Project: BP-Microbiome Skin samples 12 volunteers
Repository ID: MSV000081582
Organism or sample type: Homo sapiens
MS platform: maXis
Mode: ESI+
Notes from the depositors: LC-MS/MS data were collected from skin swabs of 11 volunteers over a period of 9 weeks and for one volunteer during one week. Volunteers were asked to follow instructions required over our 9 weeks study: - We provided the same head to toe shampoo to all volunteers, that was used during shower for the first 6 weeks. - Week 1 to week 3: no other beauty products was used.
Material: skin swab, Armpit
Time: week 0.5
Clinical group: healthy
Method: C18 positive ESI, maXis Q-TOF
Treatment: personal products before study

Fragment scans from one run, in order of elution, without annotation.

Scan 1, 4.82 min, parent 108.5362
79.0197 72
96.0066 11
97.5123 45
98.5116 100

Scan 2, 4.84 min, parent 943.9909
154.0960 12
174.1527 16
269.0699 12
327.1949 19
375.2184 14
396.1383 14
423.3695 14
425.9175 12
453.2139 13
477.1974 14
599.5172 14
644.4680 14
750.5456 12
793.4926 13
805.4425 14
831.2258 12
834.0366 18
842.1916 15
850.3515 15
852.0567 17
940.4012 14
943.9931 100

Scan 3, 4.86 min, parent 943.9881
205.0077 16
294.8667 10
391.1291 14
407.1136 16
411.1064 21
482.9554 15
496.2878 12
562.8870 12
564.8365 13
647.2310 12
666.5305 12
688.8918 12
695.9799 13
697.7327 13
739.9194 11
760.6105 18
762.8820 13
771.3833 16
795.2570 20
808.6498 17
932.6500 10
943.9908 100

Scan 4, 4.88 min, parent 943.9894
87.0457 18
167.0643 18
227.1028 17
319.0793 24
349.1938 16
428.9875 21
436.9626 20
440.1932 16
466.5268 18
492.9896 23
617.0295 16
629.0126 16
723.0960 19
724.7167 18
726.1570 19
771.4441 19
784.6189 18
787.2216 17
811.0145 20
814.1369 20
940.5530 16
943.9859 100

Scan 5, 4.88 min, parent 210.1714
82.0254 48
133.0921 51
138.1293 28
175.1036 100
191.0531 49
195.1259 62
204.1831 20

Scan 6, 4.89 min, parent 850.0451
107.0906 39
133.0844 46
175.9939 37
190.1228 37
229.1445 42
245.0069 27
245.9319 32
289.9445 39
381.9484 35
451.2647 30
494.2748 27
495.2848 32
562.3871 29
658.7675 41
675.9774 34
694.9996 29
695.9852 29
725.2520 41
744.2463 39
771.5435 29
807.9986 78
850.0461 100

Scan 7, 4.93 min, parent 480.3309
91.0544 19
117.0690 22
132.9844 20
145.0479 21
145.1048 26
160.1182 13
171.0994 19
172.1176 25
259.2063 19
265.1644 12
277.1447 17
287.1283 17
290.1477 22
299.0530 23
338.2651 14
351.2053 20
379.0208 25
427.2025 21
436.8838 17
444.2484 16
455.2177 14
480.3336 100

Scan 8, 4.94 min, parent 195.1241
135.0464 100
136.0717 36
154.9881 34
170.9746 52
176.9790 35

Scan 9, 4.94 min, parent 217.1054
80.9469 14
148.2593 8
148.6323 8
186.6250 48
198.6086 27
217.1050 100

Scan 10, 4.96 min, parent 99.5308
88.0240 54
97.0260 100

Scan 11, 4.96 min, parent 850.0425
131.0656 24
194.0017 29
209.1297 33
234.9617 30
245.9350 37
256.9738 30
317.9404 26
359.8939 34
374.2328 38
472.0951 25
478.7964 29
506.8211 24
539.0991 29
548.2583 32
622.9493 36
648.4300 31
655.9691 30
675.9917 31
776.8810 27
807.9949 100
809.0017 70
812.2999 29

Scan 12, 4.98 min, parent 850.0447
238.9183 28
246.9211 32
257.9403 31
265.0122 30
287.1855 28
297.9298 26
320.9217 38
370.8679 36
388.9657 32
441.7837 51
489.8210 27
492.1468 28
510.2507 28
523.9659 42
528.1835 35
674.0499 30
675.9609 28
712.2744 38
714.4991 30
807.9902 100
808.1523 28
808.9830 33

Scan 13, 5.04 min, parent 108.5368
86.0066 24
87.0050 25
97.5146 30
98.5107 100
106.7207 20

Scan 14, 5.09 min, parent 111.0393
87.0068 90
88.0203 60
97.0319 100
99.0119 47
99.0277 22
100.0193 23
108.9542 44
111.0367 78
111.0404 65

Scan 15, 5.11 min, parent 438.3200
121.1050 17
131.0702 21
162.1344 21
163.1053 25
164.9589 24
167.1645 15
199.1048 16
231.9517 16
234.8734 16
237.0691 17
259.1967 17
277.2184 13
283.9807 20
286.9229 16
311.1396 17
320.0389 22
334.8297 19
359.1703 14
371.0211 17
392.8531 20
436.3023 18
438.3183 100

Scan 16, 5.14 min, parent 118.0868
98.0351 33
99.0059 22
118.0877 100

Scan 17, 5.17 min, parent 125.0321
92.9248 8
110.9951 54
113.0339 75
113.9148 8
125.0305 100

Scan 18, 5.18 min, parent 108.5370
98.5109 100

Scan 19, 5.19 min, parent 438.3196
117.0917 35
135.0070 38
135.1156 47
144.0989 35
158.9606 30
210.9275 43
217.1952 48
221.0620 24
226.9500 35
277.2174 29
293.2781 32
295.0374 26
302.8879 32
324.9797 39
325.1123 36
325.2271 29
326.2604 39
401.2785 32
424.3678 29
435.9409 37
436.2107 49
438.3182 100

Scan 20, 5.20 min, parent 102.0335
79.0196 53
88.0230 100
97.0299 91
100.0352 54

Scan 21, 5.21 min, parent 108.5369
89.9368 38
91.0222 65
98.5128 100

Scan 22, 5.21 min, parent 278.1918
125.0306 19
163.0241 22
167.0334 27
191.0806 31
212.9969 18
222.1599 27
254.9797 29
255.8915 18
260.1224 22
261.1366 21
278.1938 100

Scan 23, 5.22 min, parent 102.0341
88.0224 100
97.0284 61

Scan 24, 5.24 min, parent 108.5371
74.8457 44
98.5122 100

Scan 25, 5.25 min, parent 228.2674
109.0476 23
149.0567 21
151.1073 17
175.1141 26
228.2645 100

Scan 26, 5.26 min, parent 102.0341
79.0154 69
88.0212 100
97.0084 55
97.0280 85

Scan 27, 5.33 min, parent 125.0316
89.9632 46
106.0031 53
125.0318 100

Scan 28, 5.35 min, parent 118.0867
104.2624 19
118.0874 100

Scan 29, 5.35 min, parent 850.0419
127.0796 23
140.0732 42
232.9278 34
237.0785 31
292.9245 37
330.2081 36
402.9652 24
416.9559 25
437.1971 58
455.1291 24
487.7384 31
536.3110 34
543.9526 26
584.1819 26
730.7345 25
792.2279 24
808.0083 100
808.0876 32
809.0084 55
810.4550 25
813.3268 34
850.0517 40

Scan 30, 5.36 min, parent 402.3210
126.0575 98
147.0733 21
155.1120 90
204.0328 80
227.1300 66
263.2324 87
264.2299 64
298.2803 82
342.9247 51
349.2004 100
357.1954 64
361.2080 74
367.2632 77
382.2985 85
385.6642 70

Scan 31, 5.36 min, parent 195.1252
95.0487 100
126.0419 27
139.0352 52
149.0587 47
167.0721 49

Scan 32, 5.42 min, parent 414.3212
90.9749 13
91.0545 17
103.0359 15
145.0528 17
149.1346 13
201.1495 6
212.9739 16
219.1746 13
220.9440 16
229.1327 9
236.1611 22
246.1910 10
256.9901 13
258.9058 12
277.0655 16
293.0368 12
302.1518 16
310.2569 14
314.9597 12
372.0331 9
412.3169 14
414.3203 100

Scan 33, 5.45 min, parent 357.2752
90.9729 31
101.0679 64
129.0638 48
130.0505 34
130.0685 38
147.0764 100
163.0725 49
163.0902 44
192.0548 45
209.1904 46
211.2017 39
220.9322 30
232.8762 34
242.9267 28
255.9331 30
338.2690 13
340.2390 30

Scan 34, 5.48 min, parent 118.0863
117.0638 25
118.0864 100
118.2498 6

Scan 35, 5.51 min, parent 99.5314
99.0672 100

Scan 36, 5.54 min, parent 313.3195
80.9469 30
139.1499 33
149.0579 31
173.1127 17
183.0816 27
199.8938 15
222.9548 16
266.2986 16
268.2621 100
268.8089 15
272.9018 17
277.2076 21
297.2063 27
311.2519 27

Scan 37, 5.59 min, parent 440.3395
85.0304 47
145.0479 31
163.1562 27
171.9977 53
204.2173 30
211.9278 35
215.0153 42
220.9291 30
237.2192 22
330.8766 30
337.1291 30
338.1153 27
364.7263 31
377.1462 21
377.8260 24
383.0878 25
384.2442 30
407.0497 33
407.1058 22
423.1731 32
425.3145 30
440.3374 100

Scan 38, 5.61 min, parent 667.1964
160.9923 18
180.0093 27
247.1024 26
324.8938 27
333.1911 21
337.1013 22
339.1138 19
341.2331 17
351.1084 22
353.0773 100
354.0829 30
355.0792 23
355.1579 24
356.0726 19
365.2730 19
415.0862 13
441.3076 14
455.1243 19
500.2061 15
573.3110 16
609.3306 20
651.3544 16

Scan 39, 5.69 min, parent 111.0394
88.0203 94
93.0494 68
96.0124 100
97.0299 76
98.8675 39
99.0137 99
109.0435 80

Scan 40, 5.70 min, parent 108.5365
96.0075 26
97.0495 8
97.5162 18
98.5130 100
99.2216 10
99.3841 7
99.8583 11
106.5358 22

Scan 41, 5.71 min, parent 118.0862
113.9721 8
118.0874 100

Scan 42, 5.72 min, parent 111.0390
79.0159 40
88.0240 72
91.0259 48
96.0071 36
97.0295 57
98.1040 47
99.0109 57
100.0371 59
111.0370 100

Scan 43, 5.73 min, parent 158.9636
90.9785 75
97.9701 100
158.9606 78

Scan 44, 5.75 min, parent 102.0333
79.0174 45
88.0240 100
88.0707 6
92.1293 22
97.0268 15

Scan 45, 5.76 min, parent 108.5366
87.0050 100
90.9445 90
97.8640 25

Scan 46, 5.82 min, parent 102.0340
78.9508 63
88.0251 100

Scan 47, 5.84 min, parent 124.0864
91.0274 58
98.0233 23
100.0332 49
105.0065 48
109.0352 46
112.0385 46
124.0891 100

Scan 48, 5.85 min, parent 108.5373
96.0065 50
97.5122 16
98.5121 100
98.6620 5

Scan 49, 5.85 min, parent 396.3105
85.0276 25
123.1218 23
135.1180 27
137.0962 32
137.1358 27
190.9514 27
191.1740 19
217.1982 28
235.2025 26
262.9225 22
262.9515 21
263.1224 20
285.1812 15
293.2100 18
297.2508 16
309.1720 21
316.9735 21
328.8473 23
337.1180 18
378.8427 16
379.3188 19
396.3058 100

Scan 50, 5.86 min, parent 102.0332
79.0179 16
88.0225 85
97.0291 100
100.0332 24

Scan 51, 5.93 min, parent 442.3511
109.1037 11
124.1231 8
145.1126 7
170.0453 10
193.1555 6
195.1249 7
214.1649 8
219.0715 6
233.2160 6
278.6925 7
293.0060 6
357.1389 7
357.9584 6
383.2746 6
389.1465 6
398.0874 7
399.1789 6
406.1718 6
412.3813 8
415.7631 8
420.9677 6
442.3521 100

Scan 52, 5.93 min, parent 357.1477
95.0836 22
123.0799 44
130.1592 28
137.1289 21
163.0749 34
197.0708 25
213.1392 20
226.2200 35
245.2218 30
262.2726 23
276.2883 6
332.1905 26
332.2231 11
332.3065 23
333.2022 31
354.3268 21
357.1511 100

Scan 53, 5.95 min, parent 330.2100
91.0597 66
119.0488 41
119.0987 18
140.0660 60
145.1173 59
149.0592 100
151.1464 45
221.1921 23
243.1714 30
259.2191 59
268.2616 10
270.1763 28
313.1829 84
314.1837 49

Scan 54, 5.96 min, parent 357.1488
154.9287 18
163.0825 20
171.1019 13
172.9480 15
185.1072 19
189.1154 20
189.9556 2
219.1774 28
269.1284 18
288.9265 11
289.1327 16
312.1855 10
331.1983 10
332.1940 21
355.1466 13
357.1450 100

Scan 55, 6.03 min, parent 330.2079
93.0668 85
149.0569 75
149.1005 64
157.9573 100
174.9985 94
185.9359 55
207.0509 75
208.0676 65
223.0647 51
276.9199 84
287.0241 67
287.9443 67
297.2991 13
304.2217 17
312.7163 39
313.2262 83
328.3106 71
328.3358 20
328.3755 90

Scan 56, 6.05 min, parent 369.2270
99.1168 100
217.0782 14
219.9138 20
233.1037 29
242.9731 20
268.2617 24
289.2748 30
298.0810 8
298.9396 23
308.9764 10
335.2920 26
341.9056 27
353.2649 20
367.1334 32
367.2972 17

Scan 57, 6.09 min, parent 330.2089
98.9861 48
107.0844 36
123.1130 38
149.0613 60
150.0608 46
186.0306 43
220.8640 51
223.0764 44
227.0908 52
271.1378 45
279.2136 36
291.0423 36
312.9129 30
313.1872 100
313.2259 38
313.7398 29
314.2788 47
315.2487 39

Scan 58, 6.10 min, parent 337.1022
80.9504 51
113.9955 52
168.0447 51
239.1673 42
258.2469 33
278.8914 29
280.8969 40
301.2088 35
309.1860 42
321.2563 51
337.1066 100

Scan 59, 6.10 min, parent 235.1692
107.9667 24
167.0540 21
179.1142 10
212.9911 25
216.9463 19
219.1361 19
235.1716 100

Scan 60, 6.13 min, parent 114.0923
78.4799 27
91.5407 7
97.0652 19
99.0277 23
100.7323 28
109.7192 8
114.0929 100
